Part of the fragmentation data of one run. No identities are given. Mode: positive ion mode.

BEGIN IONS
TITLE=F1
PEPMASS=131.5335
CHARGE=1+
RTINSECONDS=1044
78.999 30
88.005 100
97.010 14
100.014 4
111.021 11
115.036 3
115.964 11
116.972 6
END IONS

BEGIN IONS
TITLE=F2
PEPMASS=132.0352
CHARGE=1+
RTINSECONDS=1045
65.885 4
79.000 8
79.997 12
82.053 5
88.005 100
89.002 55
97.010 16
98.008 12
100.014 5
111.021 17
112.018 13
115.964 11
116.972 5
117.960 9
END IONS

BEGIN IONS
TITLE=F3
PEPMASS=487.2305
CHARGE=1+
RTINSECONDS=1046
68.039 4
90.973 5
110.078 5
142.939 7
161.074 6
171.089 5
211.103 4
216.147 5
216.159 11
455.138 5
487.231 100
END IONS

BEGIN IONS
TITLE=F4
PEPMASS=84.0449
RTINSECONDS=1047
56.050 22
57.054 29
84.045 100
END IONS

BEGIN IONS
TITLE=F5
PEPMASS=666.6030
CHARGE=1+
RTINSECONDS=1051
72.942 2
88.933 1
95.944 1
97.052 1
121.014 2
137.008 13
143.103 1
153.003 40
155.019 25
156.998 2
162.040 4
171.014 100
178.035 3
194.030 10
389.290 4
391.306 32
407.300 3
414.321 6
530.732 2
625.485 2
625.581 4
643.587 31
END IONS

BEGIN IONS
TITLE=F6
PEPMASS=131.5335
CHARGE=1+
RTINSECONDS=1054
79.000 26
88.005 100
97.010 12
99.010 4
99.108 4
111.020 11
115.964 15
116.972 5
END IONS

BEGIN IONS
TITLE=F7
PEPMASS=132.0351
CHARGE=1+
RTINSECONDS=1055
78.999 18
79.997 12
88.005 100
89.002 75
95.133 3
97.010 14
98.008 14
100.014 10
111.021 18
112.018 16
115.964 15
116.972 6
117.960 12
END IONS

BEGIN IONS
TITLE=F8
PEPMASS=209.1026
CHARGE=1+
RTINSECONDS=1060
72.045 52
78.985 4
96.996 8
111.056 2
117.960 5
120.048 28
138.058 22
138.102 2
139.087 1
145.079 3
146.063 6
150.022 4
163.089 2
163.098 6
164.074 10
164.082 3
173.074 60
181.100 6
181.109 1
191.085 25
192.069 100
END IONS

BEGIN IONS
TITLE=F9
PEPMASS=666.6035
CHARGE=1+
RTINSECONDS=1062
121.014 4
126.111 1
137.009 21
153.004 44
155.019 22
156.998 1
162.040 2
171.014 100
178.035 4
194.030 10
200.044 1
389.289 4
391.306 36
395.848 1
407.299 3
409.112 1
414.321 5
625.578 3
630.893 1
643.529 2
643.587 32
648.630 1
END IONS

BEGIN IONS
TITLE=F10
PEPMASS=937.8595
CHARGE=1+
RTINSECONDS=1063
179.001 5
180.980 5
184.074 4
186.876 3
194.996 9
196.975 7
197.012 19
198.991 13
210.991 12
213.006 27
214.986 35
221.071 4
222.007 3
222.139 3
229.002 81
230.981 3
232.997 4
236.022 4
238.002 4
247.013 6
248.992 4
252.018 7
410.729 3
435.279 9
449.294 4
606.563 3
903.336 3
937.862 100
END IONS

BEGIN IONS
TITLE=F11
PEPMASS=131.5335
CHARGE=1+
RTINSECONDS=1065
52.031 4
75.978 4
79.000 24
88.005 100
97.010 12
111.020 6
115.964 13
END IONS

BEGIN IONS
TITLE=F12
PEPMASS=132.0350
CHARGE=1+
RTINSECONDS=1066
53.021 3
79.000 16
79.997 12
82.053 3
88.005 100
89.002 71
90.123 3
91.009 3
97.010 11
98.008 8
100.011 5
100.014 10
104.905 3
111.021 22
112.018 8
115.964 11
116.972 7
117.960 8
118.968 3
END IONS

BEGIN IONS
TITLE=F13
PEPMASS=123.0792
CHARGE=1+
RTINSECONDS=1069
54.035 56
68.050 53
69.045 49
79.055 36
81.045 100
81.070 34
82.040 48
82.053 69
82.066 75
94.936 36
95.061 37
96.056 63
96.064 48
96.081 59
105.092 30
106.065 76
END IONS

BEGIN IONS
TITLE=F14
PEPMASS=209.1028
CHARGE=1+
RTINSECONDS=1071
72.045 52
78.986 3
96.996 6
97.077 1
110.072 1
111.056 1
117.960 4
120.011 1
120.048 26
122.072 1
138.058 25
138.102 1
139.087 1
145.079 3
146.063 5
150.022 5
163.090 2
163.098 8
164.074 10
164.082 4
173.074 61
181.100 6
181.109 2
191.085 26
192.069 100
END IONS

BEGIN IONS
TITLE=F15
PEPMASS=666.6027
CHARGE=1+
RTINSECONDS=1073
121.014 4
137.008 18
139.023 1
153.003 40
155.019 22
162.040 3
171.014 100
178.035 4
178.096 1
194.030 8
218.973 1
365.276 1
389.290 3
391.305 32
407.301 3
414.322 7
625.576 3
643.587 33
END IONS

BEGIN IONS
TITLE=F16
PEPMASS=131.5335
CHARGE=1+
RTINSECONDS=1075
53.941 6
64.897 6
74.956 5
78.999 21
88.005 100
97.010 13
111.020 8
115.964 12
END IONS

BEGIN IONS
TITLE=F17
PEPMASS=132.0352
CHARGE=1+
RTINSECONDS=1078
79.000 15
79.997 14
86.081 3
88.005 100
89.002 69
97.010 15
98.008 8
100.014 7
105.045 3
108.034 3
111.021 23
112.018 13
115.964 15
116.972 8
117.960 9
END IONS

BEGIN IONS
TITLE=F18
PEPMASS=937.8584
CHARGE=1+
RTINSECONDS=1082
79.055 2
137.932 2
176.179 2
179.001 7
180.980 5
184.074 2
194.996 10
196.975 10
197.012 23
198.991 13
210.991 18
213.006 33
214.986 43
220.027 2
223.027 3
229.002 88
230.981 8
232.996 6
236.022 2
238.002 2
247.012 7
252.017 6
435.278 8
449.294 4
519.258 2
639.868 2
700.298 2
937.862 100
END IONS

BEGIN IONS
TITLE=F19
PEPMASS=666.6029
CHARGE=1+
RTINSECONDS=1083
121.014 5
137.008 22
138.988 1
153.003 46
155.019 23
156.999 2
162.040 3
171.014 100
178.035 4
194.030 10
389.289 5
391.306 36
407.300 4
414.322 5
431.374 1
625.577 2
643.587 35
643.648 2
END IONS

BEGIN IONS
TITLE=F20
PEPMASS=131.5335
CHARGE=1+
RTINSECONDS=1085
78.999 15
88.005 100
97.010 7
111.020 11
115.964 13
END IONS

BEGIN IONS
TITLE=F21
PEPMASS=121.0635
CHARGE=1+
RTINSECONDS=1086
67.997 4
80.050 5
81.045 72
94.066 15
121.064 100
END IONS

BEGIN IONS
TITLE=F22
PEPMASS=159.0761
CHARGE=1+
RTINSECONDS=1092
56.050 6
66.034 9
71.061 100
72.045 9
72.081 5
77.887 4
87.056 8
113.071 37
117.960 15
118.040 19
132.056 19
136.050 4
END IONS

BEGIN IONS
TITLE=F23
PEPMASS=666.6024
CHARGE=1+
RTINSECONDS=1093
121.014 4
137.008 19
153.003 47
155.019 26
162.040 2
171.014 100
173.019 1
178.035 4
194.030 10
389.290 5
391.306 37
407.302 3
414.321 6
625.580 3
643.587 36
END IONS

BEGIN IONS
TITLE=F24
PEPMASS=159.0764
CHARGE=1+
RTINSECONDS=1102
66.035 11
71.061 100
72.045 6
75.027 4
87.056 7
88.059 4
91.030 5
93.862 4
100.076 3
113.071 41
118.040 19
128.054 4
132.056 17
135.970 4
END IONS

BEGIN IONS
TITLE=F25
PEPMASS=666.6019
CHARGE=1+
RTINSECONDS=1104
121.014 5
122.993 1
137.008 19
153.003 37
155.019 20
156.999 1
162.040 1
171.014 100
178.035 4
194.030 10
389.290 3
391.306 30
407.300 2
414.322 6
625.575 3
643.587 33
END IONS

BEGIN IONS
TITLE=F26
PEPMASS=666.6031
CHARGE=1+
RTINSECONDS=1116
121.014 6
137.009 19
138.987 1
139.024 1
153.003 44
155.019 25
156.998 1
162.040 3
171.014 100
178.035 4
194.030 9
389.289 2
391.306 31
407.300 2
414.322 5
625.576 2
643.587 29
END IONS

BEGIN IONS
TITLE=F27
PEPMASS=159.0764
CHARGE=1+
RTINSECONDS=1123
60.045 3
66.034 11
67.030 2
70.985 2
71.061 100
72.045 7
77.014 3
83.061 5
87.056 6
91.030 5
105.045 4
113.071 34
117.960 3
118.040 22
132.056 16
136.051 4
145.148 2
END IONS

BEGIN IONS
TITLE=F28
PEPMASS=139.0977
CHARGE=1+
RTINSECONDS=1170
56.050 8
69.045 4
70.066 6
71.061 2
72.081 4
81.045 5
83.061 5
95.061 4
96.056 3
96.081 8
97.064 10
97.076 22
98.048 3
98.061 3
98.072 12
98.080 4
98.097 3
107.061 6
110.072 3
111.092 3
112.051 2
112.087 9
113.964 7
122.072 26
122.079 3
124.051 5
131.933 2
139.098 100
END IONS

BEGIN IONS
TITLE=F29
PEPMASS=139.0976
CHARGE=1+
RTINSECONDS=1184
56.050 5
57.045 6
68.050 4
70.066 6
71.061 4
80.050 3
81.045 6
83.061 6
85.051 4
94.066 4
95.061 5
96.056 7
96.081 6
97.064 12
97.076 16
98.048 5
98.060 3
98.072 10
98.080 4
107.061 9
111.092 4
112.087 8
113.964 9
122.071 26
122.079 5
122.097 5
124.051 4
139.098 100
END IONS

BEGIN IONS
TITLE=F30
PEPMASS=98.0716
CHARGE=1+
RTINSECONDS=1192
54.034 3
55.042 1
56.050 7
57.022 1
57.045 15
57.054 3
68.050 1
70.066 3
71.061 7
71.069 3
81.045 11
81.053 2
83.057 1
83.061 1
98.072 100
END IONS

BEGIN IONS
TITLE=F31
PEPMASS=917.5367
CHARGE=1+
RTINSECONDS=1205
463.247 4
465.191 4
479.207 10
480.215 4
489.228 5
491.244 5
507.237 7
508.247 6
517.223 58
518.230 7
523.235 5
524.241 4
535.234 26
537.213 5
551.229 33
552.237 58
561.213 19
579.224 30
580.229 7
593.239 5
595.256 17
611.250 10
620.226 10
621.234 31
639.245 100
889.544 6
899.532 34
917.541 4
END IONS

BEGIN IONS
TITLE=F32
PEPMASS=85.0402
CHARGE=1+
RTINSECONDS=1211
56.050 6
58.066 38
68.050 43
68.880 3
85.040 100
END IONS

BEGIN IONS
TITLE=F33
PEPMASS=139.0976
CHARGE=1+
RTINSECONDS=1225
56.050 7
56.943 3
57.045 4
66.034 3
70.066 4
71.061 3
72.081 7
80.050 3
81.045 6
83.061 4
85.051 3
94.066 3
95.061 5
96.056 5
96.081 7
97.064 6
97.076 20
98.048 3
98.072 10
98.080 4
98.097 4
107.061 14
111.092 3
112.087 8
113.964 7
122.071 29
122.097 4
139.098 100
END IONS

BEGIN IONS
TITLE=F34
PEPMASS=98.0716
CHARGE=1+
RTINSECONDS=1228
54.034 3
55.042 1
55.055 1
56.050 7
57.022 1
57.045 13
57.054 3
68.050 1
70.066 2
71.061 7
71.069 3
81.045 11
81.053 2
83.056 1
98.072 100
END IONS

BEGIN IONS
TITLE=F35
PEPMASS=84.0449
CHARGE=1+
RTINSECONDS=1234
55.042 1
56.050 38
57.054 50
67.030 1
84.045 100
END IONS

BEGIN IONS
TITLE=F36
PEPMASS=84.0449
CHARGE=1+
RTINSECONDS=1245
55.042 1
56.050 32
57.054 44
67.030 1
84.045 100
END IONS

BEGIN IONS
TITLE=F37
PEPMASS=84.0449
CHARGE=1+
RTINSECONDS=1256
56.050 35
57.054 48
67.030 1
84.045 100
END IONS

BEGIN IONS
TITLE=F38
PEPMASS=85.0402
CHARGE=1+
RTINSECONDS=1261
56.050 6
58.066 54
68.050 67
81.955 3
85.040 100
END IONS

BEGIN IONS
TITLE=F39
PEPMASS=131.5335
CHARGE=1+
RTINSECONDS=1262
61.988 4
79.000 20
88.005 100
97.010 14
105.045 10
106.052 4
111.021 13
115.964 17
END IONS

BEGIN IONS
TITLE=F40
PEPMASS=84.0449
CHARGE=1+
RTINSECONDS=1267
56.050 37
57.054 52
67.030 1
84.045 100
END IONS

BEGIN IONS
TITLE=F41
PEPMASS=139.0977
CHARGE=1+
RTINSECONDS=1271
56.050 9
56.943 3
57.045 3
70.066 8
80.050 3
81.045 7
83.061 5
94.066 3
95.061 5
96.056 3
96.081 7
97.064 10
97.077 22
98.048 5
98.072 13
98.080 6
98.097 5
107.061 17
110.072 3
111.092 5
112.051 4
112.087 8
113.964 8
122.072 35
122.080 6
122.097 7
124.051 3
139.098 100
END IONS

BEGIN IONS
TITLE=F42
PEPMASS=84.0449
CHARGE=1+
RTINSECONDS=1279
55.042 1
56.050 32
57.054 45
67.030 1
84.045 100
END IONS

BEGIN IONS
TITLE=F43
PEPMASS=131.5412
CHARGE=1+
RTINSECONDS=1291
79.000 20
88.005 100
105.045 8
111.021 6
115.964 16
116.972 7
117.837 5
125.941 6
END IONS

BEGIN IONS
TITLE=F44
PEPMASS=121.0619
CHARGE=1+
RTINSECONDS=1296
54.034 4
55.030 1
64.051 1
68.050 3
69.045 1
69.053 2
80.050 3
81.045 17
82.030 2
82.053 100
84.883 1
95.061 3
96.056 6
96.064 4
96.069 2
97.076 1
105.133 1
106.040 1
106.066 2
108.056 1
END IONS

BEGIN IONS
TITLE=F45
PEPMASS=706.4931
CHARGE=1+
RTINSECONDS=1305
57.071 4
62.048 2
68.908 2
86.939 2
152.068 2
282.160 2
327.078 3
338.346 2
383.141 27
425.118 2
428.310 2
433.799 2
439.203 55
495.266 100
551.328 53
606.578 2
607.391 48
663.454 46
END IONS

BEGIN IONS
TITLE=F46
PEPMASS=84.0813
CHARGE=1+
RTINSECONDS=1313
55.042 2
56.050 87
57.054 100
END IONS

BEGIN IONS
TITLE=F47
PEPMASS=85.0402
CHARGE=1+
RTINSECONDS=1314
53.999 6
58.066 70
68.050 65
85.040 100
END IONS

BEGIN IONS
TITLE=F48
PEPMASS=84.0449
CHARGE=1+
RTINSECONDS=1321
56.050 34
57.054 44
67.030 1
84.045 100
END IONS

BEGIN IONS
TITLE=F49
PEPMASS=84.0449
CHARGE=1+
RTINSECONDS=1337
56.050 31
57.054 42
67.030 1
84.045 100
END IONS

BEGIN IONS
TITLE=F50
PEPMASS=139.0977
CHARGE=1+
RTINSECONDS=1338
55.055 4
56.050 6
56.943 4
57.045 4
66.034 4
70.066 5
71.061 4
72.081 4
81.045 6
83.061 5
95.061 4
96.081 6
97.064 9
97.077 25
98.048 4
98.060 4
98.072 8
98.080 3
98.097 7
99.043 4
107.061 21
111.092 5
112.087 8
113.964 8
122.071 39
122.080 7
122.097 6
139.098 100
END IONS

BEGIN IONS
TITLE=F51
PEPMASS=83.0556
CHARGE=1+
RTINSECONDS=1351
55.042 1
56.050 82
57.054 100
67.030 2
67.055 1
END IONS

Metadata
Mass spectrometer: Q Exactive
Method: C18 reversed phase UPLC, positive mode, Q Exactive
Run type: blank
Study: Massive Cotton pos gutcontent faeces
